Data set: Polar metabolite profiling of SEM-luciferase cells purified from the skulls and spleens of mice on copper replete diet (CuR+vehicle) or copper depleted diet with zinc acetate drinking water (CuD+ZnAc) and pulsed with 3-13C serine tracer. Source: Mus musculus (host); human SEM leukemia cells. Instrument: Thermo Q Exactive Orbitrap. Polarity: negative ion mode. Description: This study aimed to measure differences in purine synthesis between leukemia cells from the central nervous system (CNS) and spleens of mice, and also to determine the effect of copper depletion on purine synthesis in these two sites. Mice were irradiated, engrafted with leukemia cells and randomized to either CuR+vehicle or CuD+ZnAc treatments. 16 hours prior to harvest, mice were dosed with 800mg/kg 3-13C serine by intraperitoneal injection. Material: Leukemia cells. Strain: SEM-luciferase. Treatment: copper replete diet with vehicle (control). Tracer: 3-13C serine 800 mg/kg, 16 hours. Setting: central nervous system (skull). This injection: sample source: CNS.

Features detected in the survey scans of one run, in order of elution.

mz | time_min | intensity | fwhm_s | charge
602.989 | 10.60 | 7.5e5 | 33 | -
265.149 | 10.60 | 3.0e5 | 16 | -
429.033 | 10.60 | 2.9e5 | 15 | -
115.077 | 10.60 | 2.4e5 | 101 | -
259.055 | 10.60 | 2.1e5 | 9 | -
123.996 | 10.60 | 1.8e5 | 9 | -
236.106 | 10.60 | 1.5e5 | 12 | -
323.030 | 10.62 | 2.5e6 | 15 | 1
378.038 | 10.62 | 1.2e6 | 27 | -
424.979 | 10.62 | 1.0e6 | 14 | -
909.997 | 10.62 | 8.4e5 | 10 | 1
359.991 | 10.62 | 7.2e5 | 13 | -
465.478 | 10.62 | 6.1e5 | 12 | -
460.029 | 10.62 | 4.6e5 | 14 | -
282.085 | 10.62 | 4.1e5 | 10 | -
870.056 | 10.62 | 3.8e5 | 9 | -
744.088 | 10.62 | 2.8e5 | 14 | -
500.974 | 10.62 | 2.6e5 | 8 | -
164.072 | 10.62 | 2.5e5 | 87 | -
146.018 | 10.62 | 2.3e5 | 49 | -
164.018 | 10.62 | 1.6e5 | 10 | -
522.955 | 10.62 | 1.6e5 | 8 | -
295.068 | 10.62 | 1.5e5 | 14 | -
180.522 | 10.64 | 1.4e6 | 13 | -
309.047 | 10.64 | 1.3e6 | 15 | 1
372.005 | 10.64 | 9.6e5 | 16 | -
424.078 | 10.64 | 3.2e5 | 12 | -
426.041 | 10.64 | 2.2e5 | 14 | -
207.051 | 10.64 | 1.5e5 | 8 | -
308.979 | 10.66 | 2.1e6 | 15 | -
384.034 | 10.66 | 6.3e5 | 9 | -
570.076 | 10.66 | 6.1e5 | 14 | -
272.001 | 10.66 | 5.8e5 | 12 | -
371.540 | 10.66 | 3.7e5 | 10 | -
766.059 | 10.66 | 2.4e5 | 8 | -
168.031 | 10.66 | 2.1e5 | 8 | -
154.063 | 10.66 | 1.8e5 | 50 | -
448.006 | 10.66 | 1.6e5 | 16 | -
175.036 | 10.68 | 4.1e6 | 6 | 1
154.015 | 10.68 | 1.3e6 | 29 | -
390.038 | 10.68 | 9.2e5 | 27 | -
261.967 | 10.68 | 8.0e5 | 17 | -
536.070 | 10.68 | 5.4e5 | 13 | -
226.182 | 10.68 | 3.3e5 | 101 | -
580.028 | 10.68 | 2.7e5 | 13 | -
868.300 | 10.68 | 2.6e5 | 24 | -
625.950 | 10.68 | 2.5e5 | 13 | -
229.013 | 10.68 | 2.3e5 | 15 | -
423.055 | 10.68 | 2.3e5 | 14 | -
254.990 | 10.68 | 2.1e5 | 27 | -
399.043 | 10.68 | 2.0e5 | 12 | -
203.057 | 10.68 | 2.0e5 | 6 | -
128.010 | 10.68 | 1.9e5 | 21 | -
180.031 | 10.68 | 1.8e5 | 7 | -
112.988 | 10.70 | 1.2e6 | 73 | -
319.045 | 10.70 | 5.0e5 | 36 | -
184.062 | 10.70 | 2.5e5 | 75 | -
281.052 | 10.70 | 2.5e5 | 21 | -
237.125 | 10.70 | 2.2e5 | 67 | -
197.980 | 10.72 | 1.2e6 | 14 | -
242.016 | 10.72 | 3.3e5 | 15 | -
222.008 | 10.72 | 2.0e5 | 10 | -
426.045 | 10.72 | 1.3e5 | 17 | -
310.990 | 10.72 | 1.3e5 | 12 | -
143.072 | 10.74 | 1.5e5 | 8 | -
136.054 | 10.74 | 1.5e5 | 13 | -
211.002 | 10.76 | 7.9e5 | 18 | -
461.059 | 10.76 | 7.8e5 | 18 | -
203.104 | 10.76 | 7.3e5 | 12 | -
124.023 | 10.76 | 2.5e5 | 52 | -
767.253 | 10.76 | 2.2e5 | 17 | -
465.090 | 10.76 | 2.0e5 | 20 | -
259.972 | 10.76 | 1.9e5 | 31 | -
423.061 | 10.76 | 1.8e5 | 10 | -
101.061 | 10.76 | 1.5e5 | 7 | -
118.999 | 10.78 | 2.0e6 | 5 | -
197.978 | 10.78 | 1.5e6 | 34 | -
259.023 | 10.78 | 1.2e6 | 14 | -
175.017 | 10.78 | 4.0e5 | 42 | -
353.054 | 10.78 | 3.5e5 | 22 | -
130.088 | 10.78 | 2.6e5 | 67 | -
362.995 | 10.78 | 2.0e5 | 25 | -
197.984 | 10.79 | 2.5e6 | 15 | -
135.026 | 10.79 | 3.5e5 | 8 | -
139.023 | 10.79 | 1.9e5 | 19 | -
326.975 | 10.79 | 1.8e5 | 17 | -
116.960 | 10.79 | 1.7e5 | 35 | -
275.042 | 10.81 | 7.7e5 | 25 | -
299.042 | 10.81 | 3.0e5 | 21 | -
130.999 | 10.81 | 2.3e5 | 36 | -
410.962 | 10.81 | 1.8e5 | 24 | -
395.084 | 10.81 | 1.7e5 | 21 | -
153.946 | 10.81 | 1.7e5 | 12 | -
493.065 | 10.81 | 1.4e5 | 7 | -
379.090 | 10.83 | 5.5e5 | 53 | -
343.025 | 10.83 | 3.4e5 | 12 | -
539.071 | 10.83 | 3.0e5 | 22 | -
186.047 | 10.83 | 2.7e5 | 13 | -
233.031 | 10.83 | 2.7e5 | 27 | -
263.042 | 10.83 | 2.7e5 | 31 | -
221.031 | 10.83 | 1.8e5 | 19 | -
495.081 | 10.83 | 1.7e5 | 25 | -
351.058 | 10.83 | 1.2e5 | 7 | -
373.102 | 10.85 | 3.5e6 | 13 | 1
367.053 | 10.85 | 1.8e6 | 31 | 1
451.075 | 10.85 | 5.9e5 | 22 | -
357.048 | 10.85 | 4.2e5 | 14 | -
241.060 | 10.85 | 4.0e5 | 22 | -
462.062 | 10.85 | 1.8e5 | 8 | -
304.062 | 10.85 | 1.6e5 | 9 | -
189.005 | 10.85 | 1.5e5 | 13 | -
179.036 | 10.85 | 1.4e5 | 12 | -
341.074 | 10.87 | 2.2e6 | 16 | 1
429.089 | 10.87 | 3.4e5 | 15 | -
383.048 | 10.87 | 3.2e5 | 36 | -
281.250 | 10.87 | 2.5e5 | 50 | -
377.037 | 10.87 | 1.9e5 | 7 | -
130.015 | 10.87 | 1.4e5 | 8 | -
425.083 | 10.89 | 1.2e6 | 13 | 1
742.073 | 10.89 | 5.7e5 | 14 | 1
260.993 | 10.89 | 2.5e5 | 21 | -
171.140 | 10.89 | 2.0e5 | 29 | -
87.020 | 10.89 | 1.6e5 | 25 | -
225.041 | 10.89 | 1.5e5 | 19 | -
157.088 | 10.89 | 1.3e5 | 14 | -
335.008 | 10.91 | 3.1e6 | 14 | 1
245.031 | 10.91 | 1.6e6 | 15 | 1
319.013 | 10.91 | 7.9e5 | 13 | -
291.018 | 10.91 | 3.6e5 | 10 | -
197.914 | 10.91 | 3.1e5 | 16 | -
263.022 | 10.91 | 2.6e5 | 14 | -
73.030 | 10.91 | 2.4e5 | 72 | -
189.041 | 10.91 | 2.2e5 | 72 | -
156.013 | 10.91 | 1.7e5 | 23 | -
275.089 | 10.93 | 7.6e5 | 13 | -
153.991 | 10.93 | 7.3e5 | 24 | -
295.032 | 10.93 | 7.1e5 | 15 | -
246.991 | 10.93 | 4.0e5 | 7 | -
302.021 | 10.93 | 3.4e5 | 13 | -
207.031 | 10.93 | 2.2e5 | 74 | -
136.962 | 10.93 | 1.2e5 | 9 | -
334.011 | 10.95 | 6.8e5 | 13 | -
337.023 | 10.95 | 5.2e5 | 15 | -
309.507 | 10.95 | 3.7e5 | 15 | -
349.056 | 10.95 | 3.6e5 | 16 | -
318.096 | 10.95 | 1.7e5 | 9 | -
269.132 | 10.95 | 1.6e5 | 13 | -
435.080 | 10.95 | 1.6e5 | 22 | -
227.021 | 10.95 | 1.5e5 | 8 | -
169.051 | 10.95 | 1.5e5 | 9 | -
96.971 | 10.95 | 1.3e5 | 7 | -
78.959 | 10.97 | 1.9e6 | 7 | -
303.018 | 10.97 | 1.4e6 | 15 | -
578.962 | 10.97 | 3.7e5 | 25 | -
170.010 | 10.97 | 3.4e5 | 72 | -
231.052 | 10.97 | 3.0e5 | 16 | -
318.016 | 10.97 | 2.1e5 | 10 | -
202.036 | 10.97 | 1.9e5 | 22 | -
407.064 | 10.97 | 1.9e5 | 35 | -
224.057 | 10.97 | 1.8e5 | 14 | -
154.948 | 10.97 | 1.6e5 | 25 | -
433.064 | 10.97 | 1.4e5 | 15 | -
171.988 | 10.97 | 1.3e5 | 10 | -
149.010 | 10.99 | 7.9e5 | 14 | -
294.180 | 10.99 | 2.4e5 | 80 | -
377.014 | 10.99 | 2.1e5 | 20 | -
200.994 | 10.99 | 1.5e5 | 20 | -
285.074 | 11.01 | 5.1e5 | 10 | -
235.047 | 11.01 | 4.6e5 | 22 | -
513.092 | 11.01 | 2.2e5 | 49 | -
153.991 | 11.03 | 7.3e5 | 17 | -
343.033 | 11.03 | 5.4e5 | 16 | -
505.066 | 11.03 | 3.5e5 | 21 | -
213.041 | 11.03 | 3.2e5 | 20 | -
295.068 | 11.03 | 2.6e5 | 23 | -
135.026 | 11.03 | 2.4e5 | 10 | -
571.000 | 11.03 | 1.7e5 | 9 | -
123.995 | 11.03 | 1.7e5 | 25 | -
116.007 | 11.03 | 1.4e5 | 9 | -
303.084 | 11.05 | 1.6e6 | 14 | 1
449.039 | 11.05 | 3.2e5 | 34 | -
313.021 | 11.05 | 3.1e5 | 20 | -
206.968 | 11.05 | 3.0e5 | 13 | -
580.960 | 11.05 | 2.6e5 | 27 | -
485.098 | 11.05 | 1.6e5 | 7 | -
408.061 | 11.06 | 6.2e5 | 42 | -
423.995 | 11.06 | 6.2e5 | 10 | -
265.057 | 11.06 | 6.1e5 | 14 | -
183.030 | 11.06 | 2.1e5 | 27 | -
273.026 | 11.06 | 1.9e5 | 48 | -
229.036 | 11.06 | 1.7e5 | 29 | -
170.995 | 11.06 | 1.7e5 | 19 | -
154.981 | 11.06 | 1.6e5 | 12 | -
260.126 | 11.06 | 1.6e5 | 5 | -
352.974 | 11.06 | 1.2e5 | 6 | -
523.077 | 11.08 | 4.7e5 | 22 | -
477.071 | 11.08 | 4.1e5 | 17 | -
168.031 | 11.08 | 1.7e5 | 12 | -
186.991 | 11.08 | 1.7e5 | 13 | -
203.057 | 11.08 | 1.6e5 | 31 | -
